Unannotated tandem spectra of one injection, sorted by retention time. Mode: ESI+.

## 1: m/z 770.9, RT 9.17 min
> pic 71.5 / 5
> pic 91.0 / 4
> pic 128.3 / 6
> pic 159.0 / 28
> pic 163.5 / 4
> pic 227.0 / 100
> pic 228.0 / 11
> pic 294.9 / 11
> pic 362.9 / 24
> pic 392.3 / 5
> pic 421.3 / 6
> pic 430.9 / 11
> pic 434.9 / 4
> pic 465.2 / 5
> pic 770.9 / 4

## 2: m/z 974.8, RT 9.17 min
> pic 45.9 / 7
> pic 96.6 / 9
> pic 128.6 / 8
> pic 135.0 / 14
> pic 140.2 / 8
> pic 159.0 / 26
> pic 176.3 / 9
> pic 177.5 / 9
> pic 211.5 / 8
> pic 227.0 / 100
> pic 230.9 / 11
> pic 281.2 / 8
> pic 329.2 / 8
> pic 352.2 / 8
> pic 362.9 / 26
> pic 429.1 / 9
> pic 430.9 / 43
> pic 437.9 / 8
> pic 456.9 / 8
> pic 498.9 / 24
> pic 499.9 / 8
> pic 502.9 / 9
> pic 533.2 / 8
> pic 566.1 / 9
> pic 566.9 / 10
> pic 634.9 / 11
> pic 702.9 / 11
> pic 768.7 / 8

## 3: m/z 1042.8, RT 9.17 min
> pic 56.0 / 8
> pic 126.2 / 10
> pic 135.0 / 9
> pic 159.0 / 20
> pic 182.7 / 10
> pic 226.3 / 10
> pic 227.0 / 100
> pic 229.0 / 8
> pic 242.9 / 8
> pic 277.0 / 8
> pic 301.2 / 8
> pic 329.2 / 9
> pic 331.0 / 9
> pic 362.9 / 30
> pic 382.6 / 8
> pic 406.9 / 10
> pic 430.9 / 42
> pic 431.9 / 9
> pic 493.6 / 8
> pic 498.9 / 15
> pic 566.9 / 12
> pic 634.9 / 9
> pic 660.9 / 10
> pic 685.5 / 9
> pic 864.7 / 10
> pic 945.8 / 8
> pic 959.6 / 8
> pic 1006.3 / 9

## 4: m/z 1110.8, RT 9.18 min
> pic 59.6 / 10
> pic 90.4 / 12
> pic 98.4 / 11
> pic 114.1 / 11
> pic 159.0 / 27
> pic 181.9 / 15
> pic 208.2 / 11
> pic 224.7 / 9
> pic 227.0 / 100
> pic 228.0 / 10
> pic 294.9 / 10
> pic 333.1 / 11
> pic 362.9 / 32
> pic 366.2 / 12
> pic 367.8 / 10
> pic 407.9 / 11
> pic 420.3 / 9
> pic 430.9 / 17
> pic 431.9 / 10
> pic 498.9 / 20
> pic 525.7 / 9
> pic 566.9 / 15
> pic 567.9 / 11
> pic 634.9 / 10
> pic 910.7 / 11
> pic 934.8 / 10
> pic 946.6 / 10
> pic 1071.3 / 10

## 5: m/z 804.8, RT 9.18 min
> pic 46.9 / 13
> pic 50.7 / 11
> pic 51.9 / 11
> pic 104.1 / 15
> pic 112.1 / 12
> pic 159.0 / 34
> pic 216.6 / 11
> pic 227.0 / 100
> pic 227.1 / 12
> pic 227.9 / 12
> pic 230.9 / 11
> pic 231.9 / 11
> pic 242.9 / 13
> pic 257.0 / 13
> pic 329.2 / 14
> pic 330.3 / 15
> pic 343.9 / 12
> pic 362.8 / 15
> pic 363.9 / 14
> pic 420.9 / 12
> pic 430.9 / 26
> pic 466.2 / 12
> pic 474.3 / 13
> pic 498.9 / 11
> pic 553.8 / 11
> pic 601.4 / 11
> pic 678.9 / 11
> pic 689.5 / 15

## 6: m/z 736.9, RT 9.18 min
> pic 83.4 / 19
> pic 144.1 / 13
> pic 159.0 / 13
> pic 162.9 / 12
> pic 165.1 / 13
> pic 174.9 / 13
> pic 177.1 / 13
> pic 179.1 / 13
> pic 196.1 / 11
> pic 203.1 / 12
> pic 227.0 / 100
> pic 242.9 / 12
> pic 297.0 / 11
> pic 329.2 / 13
> pic 330.2 / 21
> pic 408.3 / 12
> pic 466.2 / 23
> pic 503.9 / 12
> pic 525.1 / 12
> pic 671.4 / 12
> pic 700.0 / 13
> pic 702.9 / 15
> pic 713.5 / 12
> pic 718.7 / 11
> pic 719.7 / 12
> pic 720.8 / 12
> pic 725.2 / 13
> pic 734.0 / 14

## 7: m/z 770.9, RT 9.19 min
> pic 49.7 / 8
> pic 91.0 / 11
> pic 105.0 / 7
> pic 141.2 / 7
> pic 151.7 / 7
> pic 159.0 / 38
> pic 161.0 / 6
> pic 190.7 / 6
> pic 209.1 / 7
> pic 213.8 / 6
> pic 217.0 / 6
> pic 227.0 / 100
> pic 230.9 / 9
> pic 243.9 / 6
> pic 294.9 / 7
> pic 352.8 / 8
> pic 362.9 / 22
> pic 363.9 / 7
> pic 430.9 / 7
> pic 449.3 / 6
> pic 461.3 / 6
> pic 531.8 / 8
> pic 558.8 / 6
> pic 569.5 / 6
> pic 620.8 / 6
> pic 669.5 / 7
> pic 742.7 / 6
> pic 750.5 / 7

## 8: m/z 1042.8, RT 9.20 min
> pic 95.1 / 8
> pic 115.2 / 10
> pic 159.0 / 36
> pic 163.0 / 8
> pic 174.9 / 10
> pic 227.0 / 100
> pic 228.0 / 9
> pic 236.1 / 8
> pic 242.9 / 8
> pic 245.9 / 9
> pic 267.2 / 8
> pic 294.9 / 13
> pic 329.2 / 16
> pic 362.9 / 25
> pic 363.9 / 12
> pic 380.0 / 10
> pic 430.9 / 26
> pic 476.3 / 12
> pic 498.9 / 24
> pic 499.9 / 9
> pic 506.9 / 9
> pic 529.5 / 8
> pic 566.9 / 13
> pic 634.9 / 18
> pic 650.7 / 10
> pic 686.5 / 8
> pic 770.9 / 11
> pic 986.8 / 10

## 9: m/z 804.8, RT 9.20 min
> pic 91.0 / 35
> pic 113.4 / 31
> pic 130.0 / 33
> pic 138.7 / 24
> pic 153.1 / 34
> pic 159.0 / 72
> pic 180.9 / 30
> pic 185.0 / 27
> pic 227.0 / 100
> pic 230.9 / 28
> pic 255.1 / 24
> pic 329.3 / 24
> pic 330.2 / 24
> pic 337.4 / 26
> pic 362.9 / 56
> pic 363.0 / 27
> pic 363.9 / 25
> pic 366.8 / 25
> pic 380.2 / 26
> pic 430.9 / 50
> pic 465.2 / 66
> pic 497.4 / 25
> pic 525.0 / 26
> pic 542.9 / 27
> pic 631.7 / 26
> pic 717.3 / 30
> pic 736.0 / 27
> pic 764.2 / 25

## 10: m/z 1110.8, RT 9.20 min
> pic 59.0 / 15
> pic 95.6 / 13
> pic 123.1 / 19
> pic 158.5 / 16
> pic 159.0 / 27
> pic 189.6 / 18
> pic 226.9 / 21
> pic 227.0 / 100
> pic 275.1 / 16
> pic 277.8 / 15
> pic 322.9 / 13
> pic 362.9 / 45
> pic 377.6 / 15
> pic 385.2 / 13
> pic 408.1 / 15
> pic 430.9 / 67
> pic 431.9 / 15
> pic 498.9 / 39
> pic 500.9 / 20
> pic 547.9 / 14
> pic 566.9 / 21
> pic 566.9 / 16
> pic 677.8 / 14
> pic 735.8 / 16
> pic 770.8 / 13
> pic 895.8 / 14
> pic 911.7 / 16
> pic 1001.4 / 13

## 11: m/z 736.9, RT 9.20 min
> pic 61.5 / 14
> pic 87.1 / 20
> pic 116.8 / 14
> pic 133.0 / 18
> pic 142.1 / 14
> pic 157.1 / 28
> pic 159.0 / 39
> pic 161.0 / 17
> pic 165.1 / 15
> pic 226.9 / 100
> pic 228.0 / 15
> pic 230.9 / 16
> pic 262.2 / 22
> pic 320.9 / 16
> pic 352.8 / 21
> pic 362.9 / 18
> pic 365.2 / 16
> pic 375.8 / 15
> pic 383.2 / 20
> pic 397.2 / 24
> pic 430.9 / 18
> pic 434.9 / 19
> pic 603.2 / 15
> pic 639.3 / 19
> pic 651.5 / 16
> pic 669.4 / 19
> pic 691.2 / 17
> pic 718.0 / 20

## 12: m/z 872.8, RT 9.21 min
> pic 102.5 / 13
> pic 102.6 / 17
> pic 107.0 / 14
> pic 125.9 / 17
> pic 159.0 / 27
> pic 160.0 / 13
> pic 161.0 / 13
> pic 174.9 / 12
> pic 227.0 / 100
> pic 233.2 / 13
> pic 253.1 / 15
> pic 275.1 / 12
> pic 294.9 / 12
> pic 296.0 / 12
> pic 327.0 / 14
> pic 329.2 / 14
> pic 348.6 / 13
> pic 354.9 / 15
> pic 360.8 / 15
> pic 362.9 / 16
> pic 365.9 / 13
> pic 378.9 / 13
> pic 418.3 / 13
> pic 444.9 / 16
> pic 471.3 / 14
> pic 489.8 / 13
> pic 601.1 / 13
> pic 735.3 / 12

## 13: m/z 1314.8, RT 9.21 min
> pic 159.0 / 18
> pic 226.9 / 100
> pic 236.8 / 21
> pic 271.0 / 25
> pic 294.9 / 18
> pic 295.0 / 20
> pic 351.1 / 17
> pic 362.9 / 42
> pic 397.2 / 21
> pic 414.2 / 17
> pic 430.9 / 23
> pic 442.9 / 22
> pic 463.3 / 16
> pic 465.2 / 24
> pic 490.7 / 19
> pic 498.9 / 17
> pic 498.9 / 24
> pic 566.9 / 17
> pic 616.8 / 18
> pic 634.9 / 32
> pic 635.9 / 18
> pic 641.0 / 18
> pic 702.9 / 17
> pic 703.0 / 16
> pic 808.8 / 16
> pic 954.2 / 16
> pic 985.4 / 21
> pic 1159.7 / 17

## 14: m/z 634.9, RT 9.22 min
> pic 49.1 / 8
> pic 63.2 / 9
> pic 70.1 / 8
> pic 70.6 / 9
> pic 72.4 / 7
> pic 158.0 / 7
> pic 159.0 / 100
> pic 160.0 / 9
> pic 162.9 / 14
> pic 224.1 / 8
> pic 227.0 / 67
> pic 230.9 / 7
> pic 248.2 / 7
> pic 249.1 / 8
> pic 252.9 / 8
> pic 267.5 / 8
> pic 273.6 / 10
> pic 294.9 / 8
> pic 319.1 / 7
> pic 320.9 / 7
> pic 347.3 / 7
> pic 357.1 / 7
> pic 402.1 / 8
> pic 428.2 / 9
> pic 504.5 / 7
> pic 536.2 / 8
> pic 545.3 / 8
> pic 604.9 / 7

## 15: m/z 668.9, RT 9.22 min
> pic 57.1 / 23
> pic 116.6 / 22
> pic 152.0 / 29
> pic 159.0 / 55
> pic 172.6 / 25
> pic 227.0 / 100
> pic 236.1 / 23
> pic 243.1 / 25
> pic 263.9 / 19
> pic 280.2 / 25
> pic 284.3 / 21
> pic 286.9 / 26
> pic 297.1 / 21
> pic 298.9 / 19
> pic 311.2 / 20
> pic 314.3 / 19
> pic 329.3 / 39
> pic 330.2 / 26
> pic 363.0 / 24
> pic 381.2 / 21
> pic 404.1 / 29
> pic 469.3 / 23
> pic 537.3 / 24
> pic 556.9 / 24
> pic 573.7 / 19
> pic 648.7 / 25
> pic 655.0 / 21
> pic 662.0 / 19

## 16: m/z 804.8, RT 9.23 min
> pic 159.0 / 45
> pic 190.5 / 26
> pic 191.5 / 22
> pic 194.0 / 30
> pic 226.9 / 100
> pic 233.5 / 24
> pic 264.9 / 32
> pic 329.2 / 29
> pic 351.9 / 35
> pic 366.9 / 30
> pic 397.8 / 34
> pic 405.3 / 22
> pic 429.3 / 26
> pic 430.9 / 28
> pic 447.3 / 26
> pic 465.2 / 32
> pic 498.9 / 26
> pic 517.6 / 25
> pic 571.0 / 24
> pic 642.5 / 24
> pic 660.8 / 31
> pic 671.5 / 22
> pic 702.9 / 23
> pic 718.6 / 28
> pic 773.5 / 22
> pic 784.8 / 26
> pic 788.8 / 22
> pic 802.8 / 26

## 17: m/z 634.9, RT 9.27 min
> pic 54.4 / 28
> pic 60.3 / 31
> pic 111.3 / 33
> pic 123.1 / 32
> pic 132.8 / 26
> pic 138.9 / 31
> pic 159.0 / 55
> pic 167.9 / 48
> pic 181.1 / 26
> pic 195.1 / 27
> pic 227.0 / 100
> pic 277.2 / 32
> pic 289.9 / 24
> pic 290.9 / 26
> pic 317.2 / 28
> pic 365.2 / 26
> pic 445.4 / 28
> pic 460.1 / 33
> pic 465.3 / 37
> pic 483.3 / 30
> pic 523.3 / 24
> pic 545.4 / 28
> pic 567.3 / 35
> pic 569.8 / 26
> pic 586.7 / 33
> pic 592.8 / 34
> pic 610.5 / 24
> pic 632.5 / 23

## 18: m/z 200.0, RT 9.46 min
> pic 64.1 / 41
> pic 107.2 / 54
> pic 123.0 / 42
> pic 127.1 / 44
> pic 129.0 / 36
> pic 129.0 / 60
> pic 131.0 / 37
> pic 139.0 / 57
> pic 139.5 / 49
> pic 140.0 / 40
> pic 141.0 / 83
> pic 141.9 / 37
> pic 142.5 / 54
> pic 143.2 / 45
> pic 147.5 / 48
> pic 148.0 / 42
> pic 155.0 / 53
> pic 158.0 / 52
> pic 159.0 / 52
> pic 168.9 / 44
> pic 169.0 / 53
> pic 171.0 / 45
> pic 171.1 / 58
> pic 174.9 / 43
> pic 175.0 / 60
> pic 177.0 / 100
> pic 194.9 / 53
> pic 198.0 / 38

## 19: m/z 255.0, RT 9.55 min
> pic 51.2 / 45
> pic 105.0 / 38
> pic 129.1 / 36
> pic 139.0 / 61
> pic 151.0 / 37
> pic 152.9 / 36
> pic 160.9 / 39
> pic 164.4 / 36
> pic 167.9 / 99
> pic 168.9 / 68
> pic 180.9 / 60
> pic 183.9 / 39
> pic 183.9 / 54
> pic 186.9 / 35
> pic 192.0 / 41
> pic 194.9 / 41
> pic 198.9 / 64
> pic 200.4 / 36
> pic 203.9 / 64
> pic 208.9 / 42
> pic 213.9 / 54
> pic 216.9 / 59
> pic 218.9 / 35
> pic 221.9 / 72
> pic 224.9 / 35
> pic 235.0 / 100
> pic 235.0 / 49
> pic 239.9 / 40

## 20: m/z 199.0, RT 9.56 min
> pic 45.5 / 22
> pic 54.8 / 35
> pic 69.1 / 25
> pic 71.5 / 25
> pic 87.3 / 21
> pic 87.4 / 22
> pic 95.1 / 24
> pic 102.8 / 28
> pic 107.0 / 28
> pic 114.9 / 23
> pic 117.0 / 26
> pic 122.9 / 60
> pic 140.0 / 24
> pic 142.0 / 28
> pic 148.9 / 24
> pic 150.9 / 23
> pic 156.0 / 24
> pic 157.0 / 100
> pic 157.0 / 38
> pic 158.0 / 38
> pic 159.0 / 53
> pic 172.0 / 21
> pic 175.0 / 79
> pic 177.0 / 23
> pic 177.0 / 27
> pic 188.0 / 21
> pic 194.9 / 25
> pic 198.9 / 23

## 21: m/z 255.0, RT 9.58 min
> pic 49.6 / 34
> pic 89.0 / 24
> pic 90.4 / 17
> pic 94.1 / 24
> pic 116.4 / 27
> pic 132.9 / 26
> pic 163.8 / 20
> pic 165.9 / 33
> pic 167.0 / 21
> pic 167.9 / 20
> pic 168.9 / 18
> pic 180.9 / 25
> pic 183.9 / 22
> pic 185.9 / 19
> pic 190.4 / 18
> pic 195.9 / 18
> pic 197.0 / 24
> pic 198.4 / 20
> pic 198.9 / 29
> pic 200.9 / 19
> pic 201.9 / 23
> pic 209.4 / 19
> pic 216.9 / 18
> pic 218.9 / 19
> pic 231.0 / 17
> pic 234.9 / 100
> pic 248.4 / 21
> pic 253.0 / 19

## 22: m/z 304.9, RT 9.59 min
> pic 45.8 / 33
> pic 49.2 / 27
> pic 83.6 / 31
> pic 112.7 / 34
> pic 161.7 / 40
> pic 172.7 / 27
> pic 201.3 / 29
> pic 209.9 / 25
> pic 211.2 / 46
> pic 214.8 / 33
> pic 216.9 / 34
> pic 227.9 / 44
> pic 228.9 / 30
> pic 231.9 / 38
> pic 234.9 / 31
> pic 237.9 / 77
> pic 238.9 / 26
> pic 246.9 / 34
> pic 249.3 / 36
> pic 260.9 / 32
> pic 261.9 / 34
> pic 262.0 / 41
> pic 263.9 / 100
> pic 264.9 / 26
> pic 265.9 / 26
> pic 265.9 / 27
> pic 269.9 / 31
> pic 276.4 / 29

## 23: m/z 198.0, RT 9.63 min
> pic 55.6 / 32
> pic 88.8 / 35
> pic 89.0 / 35
> pic 90.6 / 32
> pic 91.8 / 31
> pic 94.5 / 31
> pic 100.9 / 27
> pic 115.5 / 38
> pic 116.5 / 29
> pic 121.0 / 29
> pic 121.9 / 32
> pic 122.9 / 29
> pic 134.9 / 32
> pic 139.0 / 60
> pic 140.0 / 28
> pic 141.0 / 68
> pic 142.0 / 34
> pic 151.0 / 29
> pic 154.5 / 29
> pic 157.0 / 100
> pic 159.0 / 49
> pic 164.0 / 33
> pic 172.0 / 32
> pic 175.0 / 71
> pic 176.0 / 30
> pic 176.9 / 29
> pic 177.0 / 65
> pic 193.0 / 29

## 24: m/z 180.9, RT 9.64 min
> pic 85.6 / 27
> pic 93.6 / 50
> pic 95.0 / 37
> pic 98.0 / 64
> pic 113.9 / 41
> pic 114.0 / 27
> pic 118.9 / 34
> pic 121.0 / 61
> pic 121.5 / 40
> pic 132.9 / 26
> pic 134.9 / 100
> pic 140.0 / 23
> pic 150.9 / 26
> pic 153.0 / 38
> pic 157.0 / 33
> pic 168.9 / 31
> pic 171.0 / 19
> pic 175.0 / 40

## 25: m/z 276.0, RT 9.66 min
> pic 82.4 / 19
> pic 105.6 / 18
> pic 107.3 / 19
> pic 132.9 / 35
> pic 134.9 / 19
> pic 142.9 / 19
> pic 149.9 / 21
> pic 158.9 / 20
> pic 160.9 / 21
> pic 162.4 / 21
> pic 165.9 / 36
> pic 167.7 / 19
> pic 168.9 / 32
> pic 180.9 / 29
> pic 181.9 / 26
> pic 182.9 / 19
> pic 185.9 / 33
> pic 192.9 / 21
> pic 195.9 / 19
> pic 198.9 / 61
> pic 203.9 / 20
> pic 210.4 / 27
> pic 213.9 / 53
> pic 216.9 / 31
> pic 219.9 / 19
> pic 221.9 / 24
> pic 235.0 / 100
> pic 237.0 / 20

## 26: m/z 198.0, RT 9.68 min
> pic 54.4 / 26
> pic 68.8 / 30
> pic 79.2 / 29
> pic 87.8 / 30
> pic 97.0 / 32
> pic 107.0 / 26
> pic 109.9 / 33
> pic 111.7 / 29
> pic 114.0 / 29
> pic 117.0 / 28
> pic 121.0 / 82
> pic 122.9 / 33
> pic 123.0 / 30
> pic 136.4 / 29
> pic 139.0 / 55
> pic 140.3 / 34
> pic 141.0 / 47
> pic 143.9 / 38
> pic 146.9 / 27
> pic 157.0 / 60
> pic 170.4 / 34
> pic 175.0 / 100
> pic 176.0 / 75
> pic 177.0 / 81
> pic 180.5 / 42
> pic 187.7 / 29
> pic 189.0 / 31
> pic 193.0 / 29

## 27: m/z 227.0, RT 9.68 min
> pic 46.3 / 51
> pic 50.7 / 43
> pic 57.9 / 57
> pic 62.9 / 42
> pic 64.2 / 44
> pic 66.8 / 55
> pic 82.1 / 50
> pic 99.0 / 43
> pic 101.0 / 42
> pic 105.0 / 77
> pic 114.0 / 86
> pic 121.0 / 42
> pic 128.9 / 51
> pic 139.0 / 55
> pic 143.3 / 40
> pic 149.4 / 47
> pic 157.0 / 100
> pic 166.9 / 47
> pic 167.0 / 90
> pic 167.0 / 48
> pic 168.9 / 40
> pic 171.9 / 45
> pic 173.9 / 40
> pic 184.6 / 50
> pic 185.9 / 66
> pic 190.9 / 51
> pic 202.0 / 41
> pic 205.5 / 40

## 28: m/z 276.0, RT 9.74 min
> pic 80.0 / 16
> pic 127.9 / 17
> pic 128.7 / 17
> pic 158.9 / 19
> pic 160.9 / 19
> pic 165.1 / 22
> pic 165.9 / 38
> pic 167.1 / 17
> pic 167.9 / 27
> pic 168.9 / 40
> pic 177.9 / 23
> pic 183.9 / 42
> pic 185.9 / 19
> pic 191.4 / 20
> pic 192.4 / 19
> pic 194.9 / 17
> pic 195.9 / 18
> pic 198.9 / 91
> pic 201.9 / 21
> pic 203.0 / 20
> pic 211.9 / 19
> pic 213.9 / 34
> pic 216.9 / 68
> pic 217.9 / 21
> pic 218.9 / 20
> pic 235.0 / 100
> pic 235.9 / 17
> pic 236.9 / 17

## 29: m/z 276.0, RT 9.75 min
> pic 85.6 / 21
> pic 94.5 / 18
> pic 132.9 / 28
> pic 137.6 / 18
> pic 144.6 / 17
> pic 150.9 / 18
> pic 153.0 / 28
> pic 160.0 / 17
> pic 160.9 / 32
> pic 165.9 / 26
> pic 167.9 / 18
> pic 168.9 / 40
> pic 179.9 / 22
> pic 180.9 / 27
> pic 182.0 / 18
> pic 183.9 / 17
> pic 185.9 / 18
> pic 191.9 / 22
> pic 194.9 / 19
> pic 198.9 / 80
> pic 200.4 / 30
> pic 201.9 / 19
> pic 203.9 / 30
> pic 209.4 / 18
> pic 216.9 / 24
> pic 221.7 / 22
> pic 235.0 / 100
> pic 236.9 / 17

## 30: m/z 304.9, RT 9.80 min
> pic 48.4 / 29
> pic 175.9 / 36
> pic 178.9 / 24
> pic 188.9 / 31
> pic 201.4 / 34
> pic 209.9 / 30
> pic 210.9 / 27
> pic 211.3 / 42
> pic 216.9 / 34
> pic 217.9 / 26
> pic 224.9 / 30
> pic 225.9 / 34
> pic 227.9 / 61
> pic 228.9 / 24
> pic 228.9 / 26
> pic 231.8 / 36
> pic 234.9 / 28
> pic 237.9 / 64
> pic 238.9 / 25
> pic 241.9 / 33
> pic 245.9 / 53
> pic 246.9 / 28
> pic 254.9 / 34
> pic 255.9 / 53
> pic 261.9 / 33
> pic 263.9 / 100
> pic 264.9 / 34
> pic 265.9 / 24

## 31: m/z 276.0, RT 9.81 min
> pic 94.4 / 19
> pic 138.7 / 18
> pic 139.0 / 21
> pic 160.9 / 19
> pic 163.9 / 27
> pic 165.9 / 19
> pic 167.9 / 19
> pic 177.9 / 19
> pic 179.9 / 21
> pic 183.9 / 29
> pic 188.7 / 19
> pic 198.9 / 67
> pic 199.9 / 18
> pic 200.9 / 45
> pic 205.9 / 19
> pic 205.9 / 21
> pic 208.9 / 22
> pic 211.9 / 19
> pic 216.9 / 37
> pic 217.9 / 60
> pic 218.9 / 36
> pic 220.9 / 17
> pic 229.4 / 18
> pic 230.9 / 19
> pic 231.9 / 22
> pic 235.0 / 100
> pic 237.0 / 20
> pic 253.0 / 33

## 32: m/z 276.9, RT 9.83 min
> pic 67.4 / 20
> pic 88.2 / 20
> pic 127.5 / 21
> pic 134.9 / 23
> pic 136.9 / 19
> pic 149.9 / 37
> pic 153.0 / 19
> pic 162.9 / 18
> pic 167.9 / 34
> pic 171.0 / 22
> pic 175.0 / 21
> pic 177.9 / 18
> pic 180.9 / 18
> pic 183.9 / 47
> pic 198.9 / 87
> pic 199.9 / 21
> pic 203.9 / 23
> pic 210.9 / 20
> pic 213.8 / 24
> pic 213.9 / 28
> pic 216.9 / 46
> pic 217.4 / 20
> pic 218.9 / 20
> pic 234.9 / 100
> pic 236.0 / 19
> pic 236.9 / 25
> pic 244.4 / 27
> pic 271.8 / 21

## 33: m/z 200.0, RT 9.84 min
> pic 51.8 / 21
> pic 58.3 / 20
> pic 59.7 / 19
> pic 66.4 / 19
> pic 68.3 / 20
> pic 86.8 / 19
> pic 93.6 / 25
> pic 94.9 / 28
> pic 121.0 / 39
> pic 121.0 / 20
> pic 122.9 / 53
> pic 134.9 / 36
> pic 137.0 / 20
> pic 139.0 / 66
> pic 141.0 / 55
> pic 142.0 / 23
> pic 151.0 / 24
> pic 153.0 / 25
> pic 156.9 / 22
> pic 157.0 / 100
> pic 159.0 / 64
> pic 160.0 / 23
> pic 168.9 / 21
> pic 174.7 / 22
> pic 175.0 / 56
> pic 176.0 / 19
> pic 177.0 / 40
> pic 186.9 / 22

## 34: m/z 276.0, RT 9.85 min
> pic 45.7 / 23
> pic 81.3 / 23
> pic 133.9 / 26
> pic 139.0 / 36
> pic 143.2 / 23
> pic 145.2 / 26
> pic 150.9 / 25
> pic 167.9 / 47
> pic 177.4 / 26
> pic 183.9 / 52
> pic 183.9 / 24
> pic 190.4 / 24
> pic 193.9 / 26
> pic 198.9 / 60
> pic 199.9 / 48
> pic 213.9 / 35
> pic 216.9 / 100
> pic 221.9 / 23
> pic 231.9 / 28
> pic 232.9 / 23
> pic 235.0 / 96
> pic 235.1 / 24
> pic 235.9 / 37
> pic 247.9 / 23
> pic 253.0 / 40
> pic 254.0 / 29
> pic 254.9 / 29
> pic 259.9 / 26

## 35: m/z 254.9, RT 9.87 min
> pic 48.7 / 25
> pic 48.8 / 24
> pic 58.8 / 24
> pic 66.3 / 25
> pic 77.8 / 23
> pic 125.2 / 31
> pic 133.9 / 31
> pic 138.9 / 29
> pic 165.9 / 27
> pic 167.9 / 37
> pic 173.0 / 27
> pic 178.9 / 35
> pic 180.9 / 34
> pic 185.9 / 24
> pic 191.9 / 29
> pic 197.9 / 26
> pic 198.9 / 100
> pic 200.4 / 25
> pic 200.5 / 26
> pic 208.4 / 27
> pic 215.0 / 25
> pic 216.9 / 75
> pic 217.9 / 27
> pic 232.9 / 24
> pic 234.9 / 92
> pic 236.0 / 37
> pic 237.0 / 30
> pic 239.9 / 26

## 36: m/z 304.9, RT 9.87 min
> pic 74.2 / 42
> pic 101.8 / 47
> pic 117.0 / 39
> pic 120.7 / 46
> pic 124.4 / 56
> pic 162.1 / 51
> pic 186.6 / 36
> pic 209.9 / 45
> pic 209.9 / 40
> pic 224.9 / 45
> pic 227.9 / 100
> pic 234.9 / 38
> pic 235.9 / 56
> pic 237.9 / 84
> pic 238.4 / 51
> pic 238.9 / 36
> pic 239.9 / 54
> pic 244.9 / 45
> pic 245.4 / 44
> pic 245.9 / 86
> pic 247.9 / 49
> pic 263.9 / 56
> pic 264.9 / 88
> pic 265.4 / 36
> pic 265.9 / 43
> pic 266.9 / 42
> pic 266.9 / 41
> pic 300.4 / 46

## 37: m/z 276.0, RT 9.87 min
> pic 51.0 / 22
> pic 70.8 / 25
> pic 87.2 / 22
> pic 121.0 / 21
> pic 132.9 / 45
> pic 132.9 / 22
> pic 139.0 / 27
> pic 153.0 / 26
> pic 160.4 / 22
> pic 167.9 / 37
> pic 178.9 / 35
> pic 180.9 / 40
> pic 183.9 / 24
> pic 185.9 / 22
> pic 195.9 / 24
> pic 198.9 / 100
> pic 204.9 / 30
> pic 208.9 / 26
> pic 216.9 / 55
> pic 219.9 / 22
> pic 229.0 / 25
> pic 229.9 / 24
> pic 235.0 / 91
> pic 235.9 / 23
> pic 236.9 / 33
> pic 253.0 / 31
> pic 260.0 / 23
> pic 261.9 / 32

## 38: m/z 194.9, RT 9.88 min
> pic 53.4 / 28
> pic 74.9 / 38
> pic 90.7 / 5
> pic 95.3 / 29
> pic 116.0 / 31
> pic 116.9 / 32
> pic 120.9 / 40
> pic 121.0 / 43
> pic 127.5 / 33
> pic 133.9 / 28
> pic 134.9 / 33
> pic 139.0 / 54
> pic 139.0 / 25
> pic 141.0 / 24
> pic 142.9 / 38
> pic 145.0 / 33
> pic 153.0 / 33
> pic 157.0 / 88
> pic 157.0 / 10
> pic 158.9 / 28
> pic 159.1 / 15
> pic 161.4 / 40
> pic 167.0 / 19
> pic 175.0 / 100
> pic 178.9 / 23

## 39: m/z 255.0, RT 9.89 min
> pic 70.3 / 26
> pic 105.0 / 23
> pic 112.9 / 26
> pic 117.9 / 27
> pic 120.6 / 26
> pic 121.0 / 21
> pic 167.9 / 28
> pic 180.9 / 23
> pic 180.9 / 26
> pic 182.4 / 25
> pic 183.1 / 26
> pic 183.9 / 22
> pic 184.9 / 23
> pic 185.9 / 69
> pic 195.9 / 24
> pic 198.9 / 39
> pic 199.0 / 26
> pic 205.0 / 23
> pic 208.7 / 25
> pic 208.9 / 30
> pic 209.4 / 26
> pic 210.9 / 22
> pic 216.9 / 32
> pic 221.9 / 30
> pic 232.9 / 27
> pic 234.9 / 100
> pic 237.9 / 23
> pic 253.0 / 39

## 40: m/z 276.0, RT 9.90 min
> pic 81.0 / 23
> pic 91.6 / 20
> pic 132.9 / 19
> pic 134.9 / 21
> pic 165.9 / 40
> pic 167.9 / 42
> pic 175.0 / 25
> pic 180.8 / 21
> pic 180.9 / 39
> pic 183.9 / 36
> pic 184.9 / 21
> pic 185.9 / 26
> pic 197.8 / 20
> pic 198.9 / 67
> pic 199.5 / 20
> pic 199.9 / 26
> pic 200.9 / 26
> pic 201.9 / 19
> pic 201.9 / 24
> pic 203.9 / 21
> pic 208.9 / 35
> pic 213.9 / 25
> pic 216.9 / 100
> pic 217.9 / 19
> pic 235.0 / 97
> pic 236.0 / 19
> pic 237.0 / 29
> pic 253.0 / 26

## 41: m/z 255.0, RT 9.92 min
> pic 121.0 / 25
> pic 130.9 / 18
> pic 144.2 / 18
> pic 147.0 / 21
> pic 150.9 / 21
> pic 151.6 / 18
> pic 152.9 / 19
> pic 158.9 / 23
> pic 163.4 / 18
> pic 164.1 / 18
> pic 167.9 / 33
> pic 169.9 / 32
> pic 176.0 / 25
> pic 177.9 / 26
> pic 178.9 / 20
> pic 179.9 / 18
> pic 184.9 / 23
> pic 193.8 / 19
> pic 198.9 / 66
> pic 199.9 / 19
> pic 201.9 / 26
> pic 203.9 / 20
> pic 208.9 / 19
> pic 211.6 / 21
> pic 216.9 / 37
> pic 218.9 / 23
> pic 235.0 / 100
> pic 236.0 / 30

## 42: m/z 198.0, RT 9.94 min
> pic 45.6 / 27
> pic 48.8 / 27
> pic 78.1 / 29
> pic 107.0 / 25
> pic 107.9 / 32
> pic 110.4 / 28
> pic 120.9 / 24
> pic 121.0 / 69
> pic 122.9 / 54
> pic 124.4 / 25
> pic 132.6 / 30
> pic 139.0 / 100
> pic 139.9 / 51
> pic 141.0 / 45
> pic 142.0 / 29
> pic 144.0 / 26
> pic 147.0 / 24
> pic 157.0 / 45
> pic 158.9 / 24
> pic 159.0 / 23
> pic 163.7 / 27
> pic 166.9 / 24
> pic 169.0 / 31
> pic 173.9 / 26
> pic 175.0 / 80
> pic 177.0 / 97
> pic 178.9 / 38
> pic 182.0 / 25

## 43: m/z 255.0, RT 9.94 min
> pic 59.4 / 32
> pic 108.1 / 36
> pic 149.9 / 31
> pic 165.9 / 37
> pic 167.9 / 69
> pic 168.9 / 40
> pic 177.9 / 48
> pic 178.9 / 50
> pic 180.9 / 38
> pic 184.9 / 33
> pic 186.9 / 36
> pic 187.9 / 40
> pic 198.9 / 77
> pic 199.9 / 50
> pic 201.9 / 36
> pic 208.9 / 33
> pic 212.9 / 32
> pic 216.9 / 36
> pic 216.9 / 100
> pic 218.9 / 61
> pic 221.9 / 43
> pic 225.9 / 33
> pic 235.0 / 81
> pic 235.9 / 50
> pic 236.9 / 70
> pic 243.9 / 44
> pic 253.0 / 47
> pic 253.0 / 33

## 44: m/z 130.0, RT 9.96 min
> pic 73.0 / 25
> pic 113.6 / 44
> pic 116.9 / 100
> pic 127.5 / 47

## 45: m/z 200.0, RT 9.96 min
> pic 45.6 / 24
> pic 48.7 / 22
> pic 50.5 / 26
> pic 52.0 / 25
> pic 73.0 / 23
> pic 73.2 / 30
> pic 99.4 / 29
> pic 101.9 / 25
> pic 114.0 / 25
> pic 117.0 / 24
> pic 119.3 / 25
> pic 121.0 / 41
> pic 123.0 / 25
> pic 132.0 / 24
> pic 138.3 / 22
> pic 139.0 / 100
> pic 139.0 / 47
> pic 141.0 / 40
> pic 145.0 / 29
> pic 146.0 / 25
> pic 157.0 / 90
> pic 158.0 / 40
> pic 159.0 / 66
> pic 168.9 / 32
> pic 174.0 / 23
> pic 175.0 / 64
> pic 176.0 / 24
> pic 177.0 / 39

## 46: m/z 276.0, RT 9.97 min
> pic 87.9 / 14
> pic 88.6 / 11
> pic 92.5 / 12
> pic 101.2 / 12
> pic 126.6 / 11
> pic 126.9 / 11
> pic 134.9 / 14
> pic 162.9 / 13
> pic 166.9 / 11
> pic 166.9 / 13
> pic 178.9 / 11
> pic 180.9 / 21
> pic 181.9 / 13
> pic 183.9 / 35
> pic 185.9 / 13
> pic 186.9 / 16
> pic 192.0 / 11
> pic 192.9 / 12
> pic 198.9 / 22
> pic 201.8 / 13
> pic 209.9 / 15
> pic 213.9 / 12
> pic 214.9 / 12
> pic 216.9 / 35
> pic 217.9 / 11
> pic 234.9 / 100
> pic 237.0 / 26
> pic 253.0 / 18

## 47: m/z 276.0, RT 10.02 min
> pic 60.6 / 22
> pic 61.1 / 15
> pic 75.5 / 17
> pic 102.0 / 15
> pic 119.0 / 16
> pic 136.1 / 20
> pic 147.9 / 16
> pic 149.9 / 17
> pic 150.9 / 16
> pic 160.5 / 18
> pic 165.9 / 16
> pic 167.9 / 25
> pic 168.9 / 33
> pic 176.9 / 16
> pic 177.9 / 20
> pic 177.9 / 17
> pic 178.9 / 17
> pic 180.9 / 17
> pic 180.9 / 22
> pic 183.9 / 21
> pic 185.9 / 18
> pic 186.9 / 19
> pic 198.9 / 71
> pic 216.9 / 100
> pic 217.9 / 20
> pic 218.9 / 18
> pic 224.9 / 19
> pic 235.0 / 82

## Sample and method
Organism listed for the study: Actinomyces
Instrument: maXis
Data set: ICBG Stuffs Upload
